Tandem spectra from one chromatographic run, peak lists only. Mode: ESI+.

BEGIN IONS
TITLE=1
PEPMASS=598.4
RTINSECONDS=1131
155.8 10
226.9 42
246.2 9
337.1 11
340.4 9
355.1 10
362.9 15
427.3 9
458.4 10
465.2 11
466.2 9
595.3 10
596.9 10
598.4 100
END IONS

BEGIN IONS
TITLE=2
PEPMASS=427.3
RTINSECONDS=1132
102.0 9
121.3 11
156.6 9
159.0 13
163.1 9
201.2 10
217.6 13
227.0 36
357.1 12
357.3 11
367.3 9
407.4 9
425.4 13
427.3 100
END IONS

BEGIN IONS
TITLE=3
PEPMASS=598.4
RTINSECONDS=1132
157.0 9
179.6 10
196.1 9
226.9 17
294.9 9
304.1 9
362.9 9
403.2 9
582.5 9
595.4 13
595.6 9
596.0 9
596.5 9
598.4 100
END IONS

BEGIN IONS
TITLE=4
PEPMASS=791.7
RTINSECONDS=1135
62.4 3
159.0 3
226.9 8
362.9 3
379.3 4
398.1 3
511.0 3
539.5 4
787.5 5
787.7 4
788.5 4
789.5 5
789.7 4
791.7 100
END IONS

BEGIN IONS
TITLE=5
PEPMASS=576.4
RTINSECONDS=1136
147.0 12
159.1 10
173.1 20
201.1 13
226.9 10
275.1 10
387.4 14
476.3 13
573.4 20
573.5 13
574.4 11
576.4 100
576.5 15
576.6 13
END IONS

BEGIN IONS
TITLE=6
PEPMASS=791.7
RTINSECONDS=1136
73.2 2
164.1 3
192.1 3
250.2 3
278.2 3
311.3 3
408.3 13
409.3 3
455.3 4
643.0 3
729.0 3
788.5 4
791.7 100
791.9 3
END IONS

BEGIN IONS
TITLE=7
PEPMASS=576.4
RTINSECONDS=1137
200.9 13
264.2 14
330.6 14
372.2 17
422.3 14
437.2 19
437.2 19
535.3 16
541.4 17
545.3 13
573.4 39
573.5 18
574.5 19
576.4 100
END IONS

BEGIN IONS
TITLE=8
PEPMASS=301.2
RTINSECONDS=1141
83.5 6
121.2 6
123.9 7
131.7 6
133.1 5
164.1 5
184.9 5
218.9 5
245.7 5
257.2 5
264.2 6
283.2 10
301.1 12
301.2 100
END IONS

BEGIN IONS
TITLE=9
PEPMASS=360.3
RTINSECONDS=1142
60.0 6
91.0 5
132.3 5
133.0 6
137.1 4
159.0 6
187.1 6
227.0 8
278.6 5
294.9 5
307.2 5
318.2 5
349.6 5
360.3 100
END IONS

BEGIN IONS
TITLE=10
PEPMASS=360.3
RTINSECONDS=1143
91.0 4
159.0 8
191.8 3
192.3 4
211.2 3
226.9 10
267.2 4
286.3 3
301.2 6
303.2 4
320.7 4
328.7 4
358.4 5
360.3 100
END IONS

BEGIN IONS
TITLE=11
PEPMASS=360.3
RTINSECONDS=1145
86.7 7
95.5 8
142.3 7
151.9 6
159.0 20
171.4 6
183.3 8
201.0 7
226.9 25
301.2 10
345.0 6
358.3 6
358.4 6
360.3 100
END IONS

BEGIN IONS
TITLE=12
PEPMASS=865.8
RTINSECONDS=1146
174.1 11
195.0 14
197.0 14
226.9 15
235.1 16
301.2 14
362.9 23
613.5 15
742.6 12
799.5 11
862.7 19
862.8 16
863.8 13
865.7 100
END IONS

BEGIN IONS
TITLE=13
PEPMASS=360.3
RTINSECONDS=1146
90.1 2
131.4 3
159.0 7
226.9 17
289.1 3
293.6 2
297.0 3
308.5 2
324.2 3
344.1 4
358.2 4
358.4 3
360.3 100
360.7 3
END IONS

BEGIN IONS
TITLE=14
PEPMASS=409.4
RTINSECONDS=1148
95.1 31
177.2 12
189.2 16
191.2 17
193.1 12
203.2 15
217.2 23
221.2 14
231.2 17
245.2 15
250.2 26
285.3 13
409.2 14
409.4 100
END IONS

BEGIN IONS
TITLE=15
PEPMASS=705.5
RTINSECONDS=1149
122.4 7
159.0 13
217.1 6
223.1 7
226.9 12
228.0 8
303.0 7
356.4 7
362.9 9
430.9 7
432.9 6
564.2 8
685.6 7
705.5 100
END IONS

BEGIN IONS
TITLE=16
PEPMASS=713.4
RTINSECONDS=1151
52.2 8
120.4 8
159.0 33
216.9 8
217.1 15
226.9 100
371.1 8
402.3 9
453.3 9
501.3 9
699.6 11
711.1 19
713.2 10
713.4 10
END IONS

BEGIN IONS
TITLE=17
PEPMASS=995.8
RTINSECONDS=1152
226.9 15
266.0 15
409.4 14
430.9 15
449.4 44
467.4 13
509.4 100
510.4 43
510.9 13
527.4 92
528.4 36
529.4 24
992.9 13
995.8 67
END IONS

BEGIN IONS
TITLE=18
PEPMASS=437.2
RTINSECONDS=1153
129.3 11
141.2 10
173.1 11
199.0 11
223.2 9
252.9 10
345.4 10
357.4 16
358.4 14
395.4 10
430.8 11
435.3 12
437.2 100
437.4 14
END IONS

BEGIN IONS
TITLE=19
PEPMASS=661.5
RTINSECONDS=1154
71.2 6
173.1 5
217.1 6
301.2 6
305.1 5
481.9 6
595.5 6
617.6 5
645.6 13
646.6 13
659.5 6
659.6 10
661.5 100
661.5 6
END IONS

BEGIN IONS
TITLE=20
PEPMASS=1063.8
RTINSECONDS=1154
98.1 6
209.6 5
224.0 5
343.0 4
362.9 7
430.9 6
572.9 4
577.4 100
578.4 32
579.4 13
580.4 5
816.1 5
979.4 5
1063.8 6
END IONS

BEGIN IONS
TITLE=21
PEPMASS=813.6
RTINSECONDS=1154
143.0 8
189.7 8
227.0 8
264.5 7
291.9 7
306.9 7
326.9 8
327.2 100
328.2 36
329.2 14
430.9 7
813.5 9
813.6 17
813.7 7
END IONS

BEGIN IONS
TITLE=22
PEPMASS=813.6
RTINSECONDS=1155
102.9 6
186.7 5
250.2 6
327.2 100
328.2 21
349.2 6
385.2 6
386.2 5
430.9 5
810.8 6
811.6 10
813.5 12
813.6 13
813.7 6
END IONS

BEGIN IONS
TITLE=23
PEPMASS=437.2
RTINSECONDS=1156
50.7 8
88.0 11
132.5 7
158.7 8
185.2 7
194.5 9
347.6 8
356.2 9
357.3 18
397.5 9
422.4 8
437.2 8
437.2 100
437.4 10
END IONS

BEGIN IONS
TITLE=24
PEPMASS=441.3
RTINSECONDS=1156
241.2 8
306.7 7
306.9 7
371.2 8
372.2 7
389.7 7
410.3 10
422.4 7
425.4 8
439.2 7
439.3 10
439.4 14
441.0 8
441.3 100
END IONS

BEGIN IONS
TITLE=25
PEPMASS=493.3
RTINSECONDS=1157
123.0 8
227.2 8
228.8 9
231.2 10
339.3 8
339.4 9
401.8 9
423.4 11
433.3 10
455.3 26
459.3 9
490.3 13
491.4 13
493.3 100
END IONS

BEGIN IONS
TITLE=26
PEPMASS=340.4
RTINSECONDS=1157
106.1 9
110.1 10
175.2 9
205.2 12
226.5 13
228.2 9
239.2 11
265.2 9
284.1 9
338.3 19
340.1 10
340.2 9
340.4 100
340.7 11
END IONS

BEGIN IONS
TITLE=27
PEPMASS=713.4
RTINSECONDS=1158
91.0 8
91.9 7
129.6 7
159.0 28
217.0 8
226.9 100
375.9 8
475.4 8
589.9 8
675.3 9
709.6 8
710.6 7
711.6 11
713.6 8
END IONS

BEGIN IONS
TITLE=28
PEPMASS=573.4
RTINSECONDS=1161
81.8 8
157.1 7
213.1 7
226.9 7
289.3 8
345.4 7
362.9 7
503.8 7
525.3 7
542.7 7
559.5 7
570.8 11
571.5 10
573.4 100
END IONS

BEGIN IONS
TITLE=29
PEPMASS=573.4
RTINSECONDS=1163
175.1 9
217.2 12
276.2 10
346.2 10
367.1 10
380.2 10
402.1 9
414.4 9
503.8 11
527.4 9
570.1 9
570.4 14
571.4 20
573.4 100
END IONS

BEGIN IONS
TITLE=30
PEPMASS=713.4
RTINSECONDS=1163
79.8 10
158.9 9
159.0 26
203.1 10
227.0 100
230.0 10
295.0 12
325.3 9
371.2 14
442.9 14
577.4 9
581.4 13
695.5 10
699.6 12
END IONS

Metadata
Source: Peltigera hymenina (lichen)
Mass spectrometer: maXis
This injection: material: lichen surface scrape; extract: 50:50 acetonitrile/water; method: UHPLC C18, Maxis Q-TOF, positive ESI
Project: Peltigera sp Lichen Average Surface Scrape
